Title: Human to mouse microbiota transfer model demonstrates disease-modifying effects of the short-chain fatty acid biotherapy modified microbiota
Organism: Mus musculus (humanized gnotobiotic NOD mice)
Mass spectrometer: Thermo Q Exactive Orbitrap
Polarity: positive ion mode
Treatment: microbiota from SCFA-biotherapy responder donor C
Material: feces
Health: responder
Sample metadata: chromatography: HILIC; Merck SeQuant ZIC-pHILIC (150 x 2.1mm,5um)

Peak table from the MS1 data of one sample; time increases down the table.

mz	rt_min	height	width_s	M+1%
195.066	7.71	1.6e6	12	-
173.081	7.71	1.4e6	10	-
181.087	7.71	1.3e6	23	-
216.124	7.73	4.2e6	22	-
263.103	7.73	2.9e6	11	-
156.066	7.73	2.9e6	8	-
339.107	7.73	2.5e6	12	-
369.178	7.73	2.3e6	20	-
200.129	7.73	2.1e6	15	-
330.168	7.73	1.6e6	17	-
162.077	7.73	1.5e6	14	-
357.179	7.73	1.3e6	18	-
338.123	7.73	1.1e6	40	-
306.098	7.73	1.0e6	5	-
142.098	7.74	4.0e6	10	-
231.134	7.74	3.3e6	15	-
195.114	7.74	1.4e6	11	-
658.199	7.76	4.5e6	21	30
149.071	7.76	1.9e6	11	-
120.045	7.76	1.8e6	11	-
147.077	7.76	1.3e6	18	-
245.123	7.76	1.2e6	10	-
290.103	7.77	3.1e6	15	-
506.280	7.77	2.7e6	11	-
108.045	7.77	1.7e6	9	-
264.109	7.77	1.6e6	11	-
230.159	7.77	1.6e6	26	-
255.107	7.77	1.4e6	19	-
179.071	7.77	1.1e6	14	-
364.224	7.79	2.6e6	14	-
248.150	7.79	2.5e6	23	-
255.086	7.79	1.9e6	22	-
207.087	7.79	1.3e6	10	-
306.156	7.79	1.3e6	23	-
332.133	7.79	1.1e6	24	-
252.087	7.80	4.8e6	36	-
223.108	7.80	4.8e6	42	-
255.134	7.80	4.3e6	25	-
278.102	7.80	2.1e6	42	-
197.101	7.80	1.9e6	36	-
162.055	7.80	1.6e6	11	-
405.166	7.80	1.5e6	32	-
467.288	7.80	1.5e6	9	-
268.082	7.80	1.4e6	22	-
208.061	7.80	1.2e6	10	-
291.134	7.80	1.1e6	7	-
427.220	7.80	1.1e6	9	-
125.071	7.80	1.1e6	8	-
226.072	7.82	4.9e6	16	-
287.056	7.82	2.6e6	21	-
398.145	7.82	2.0e6	18	-
276.089	7.82	1.9e6	21	-
368.147	7.82	1.4e6	16	-
349.140	7.82	1.2e6	38	-
166.087	7.83	4.6e6	15	-
252.109	7.83	4.5e6	15	-
234.088	7.83	2.7e6	14	-
233.103	7.83	2.3e6	28	-
213.087	7.83	1.8e6	27	-
345.112	7.83	1.7e6	15	-
385.213	7.83	1.5e6	10	-
297.109	7.83	1.1e6	14	-
204.078	7.85	1.0e6	9	-
320.126	7.86	1.9e6	17	-
222.099	7.86	1.4e6	24	-
345.166	7.86	1.2e6	13	-
308.135	7.86	1.1e6	16	-
300.143	7.88	3.6e6	27	-
298.127	7.88	3.4e6	34	-
294.133	7.88	3.3e6	17	-
316.190	7.88	3.2e6	15	-
267.097	7.88	2.0e6	51	-
365.144	7.88	1.8e6	20	-
210.088	7.88	1.7e6	17	-
124.049	7.88	1.6e6	4	-
266.103	7.89	4.0e6	40	-
493.142	7.89	3.6e6	13	-
288.144	7.89	3.6e6	38	-
260.092	7.89	2.6e6	24	-
518.262	7.89	1.3e6	53	-
280.140	7.89	1.1e6	20	-
190.144	7.91	4.8e6	30	-
238.144	7.91	3.8e6	14	-
455.117	7.91	3.7e6	15	-
239.103	7.91	3.4e6	20	-
301.086	7.91	2.7e6	23	-
166.050	7.91	1.2e6	10	-
245.150	7.91	1.2e6	47	-
201.076	7.91	1.0e6	17	-
293.064	7.92	4.2e6	13	-
198.088	7.92	3.5e6	16	-
333.158	7.92	2.9e6	14	-
120.056	7.92	2.5e6	12	-
362.124	7.92	2.0e6	33	-
190.087	7.92	1.9e6	11	-
399.187	7.92	1.6e6	26	-
322.213	7.92	1.5e6	41	-
400.160	7.92	1.2e6	15	-
209.103	7.92	1.1e6	14	-
432.151	7.92	1.1e6	8	-
182.049	7.92	1.0e6	12	-
269.162	7.94	3.0e6	20	-
173.093	7.94	2.3e6	14	-
467.252	7.94	2.3e6	37	-
234.043	7.94	1.5e6	9	-
138.055	7.94	1.0e6	13	-
196.061	7.95	1.8e6	24	-
220.109	7.95	1.4e6	41	-
556.156	7.97	3.9e6	18	29
628.188	7.97	3.0e6	33	-
290.137	7.97	2.8e6	60	-
159.077	7.97	1.7e6	13	-
124.026	7.97	1.5e6	12	-
235.060	7.97	1.5e6	20	-
268.155	7.97	1.3e6	18	-
154.098	7.97	1.2e6	9	-
386.143	7.97	1.2e6	14	-
338.172	7.97	1.0e6	17	-
194.118	7.99	2.9e6	20	-
214.071	7.99	2.9e6	34	-
421.163	7.99	1.2e6	8	-
430.195	7.99	1.1e6	17	-
484.122	7.99	1.1e6	13	-
315.154	8.00	2.8e6	43	-
352.170	8.00	1.3e6	16	-
329.171	8.00	1.3e6	44	-
414.140	8.00	1.3e6	39	-
272.162	8.00	1.1e6	24	-
342.118	8.00	1.1e6	14	-
190.127	8.00	1.1e6	20	-
397.163	8.00	1.0e6	7	-
158.082	8.02	5.3e6	45	-
290.172	8.02	1.6e6	45	-
331.104	8.02	1.2e6	12	-
224.059	8.03	4.9e6	23	-
189.088	8.03	4.4e6	14	-
318.097	8.03	4.0e6	17	25
210.077	8.03	3.6e6	66	-
237.087	8.03	3.3e6	33	-
192.034	8.03	2.0e6	11	-
294.119	8.03	1.2e6	21	-
124.053	8.03	1.2e6	5	-
238.082	8.03	1.1e6	19	-
208.134	8.03	1.1e6	16	-
278.125	8.05	2.2e6	80	-
397.113	8.05	1.7e6	39	-
211.119	8.05	1.7e6	12	-
346.161	8.05	1.3e6	13	-
192.094	8.06	1.8e6	13	-
148.097	8.06	1.5e6	18	-
380.182	8.06	1.4e6	16	-
349.160	8.06	1.4e6	28	-
115.050	8.06	1.4e6	14	-
254.124	8.06	1.2e6	20	-
285.124	8.06	1.1e6	14	-
440.143	8.08	3.4e6	15	33
209.093	8.08	2.0e6	34	-
318.155	8.08	1.2e6	9	-
230.022	8.08	1.0e6	13	-
128.050	8.09	4.6e6	16	-
405.106	8.09	3.7e6	12	29
268.104	8.09	2.6e6	15	-
169.076	8.09	2.4e6	13	-
245.101	8.09	2.1e6	29	-
286.129	8.09	1.5e6	6	-
383.124	8.09	1.4e6	14	-
130.087	8.09	1.3e6	40	-
320.148	8.09	1.1e6	47	-
435.179	8.11	1.2e6	41	-
304.119	8.11	1.1e6	55	-
495.247	8.11	1.1e6	8	-
192.048	8.12	3.1e6	17	-
269.149	8.12	2.8e6	49	-
164.108	8.12	2.0e6	15	-
132.045	8.12	1.9e6	15	-
113.035	8.12	1.8e6	10	-
410.194	8.12	1.2e6	34	-
201.124	8.12	1.1e6	13	-
228.135	8.14	3.4e6	15	-
366.179	8.14	3.3e6	26	-
228.098	8.14	2.8e6	26	-
118.065	8.14	1.8e6	14	-
236.128	8.14	1.3e6	51	-
342.119	8.14	1.2e6	33	-
194.045	8.14	1.1e6	12	-
343.163	8.15	3.8e6	64	19
259.075	8.15	3.4e6	24	-
154.062	8.15	1.7e6	16	-
207.076	8.15	1.2e6	14	-
217.071	8.15	1.1e6	28	-
261.123	8.15	1.0e6	9	-
168.066	8.17	5.0e6	15	-
241.118	8.17	5.0e6	55	-
461.229	8.17	2.0e6	15	-
346.178	8.17	1.8e6	26	-
150.055	8.17	1.5e6	17	-
348.158	8.17	1.2e6	5	-
208.109	8.17	1.1e6	15	-
304.166	8.18	2.9e6	14	-
221.095	8.18	2.2e6	39	-
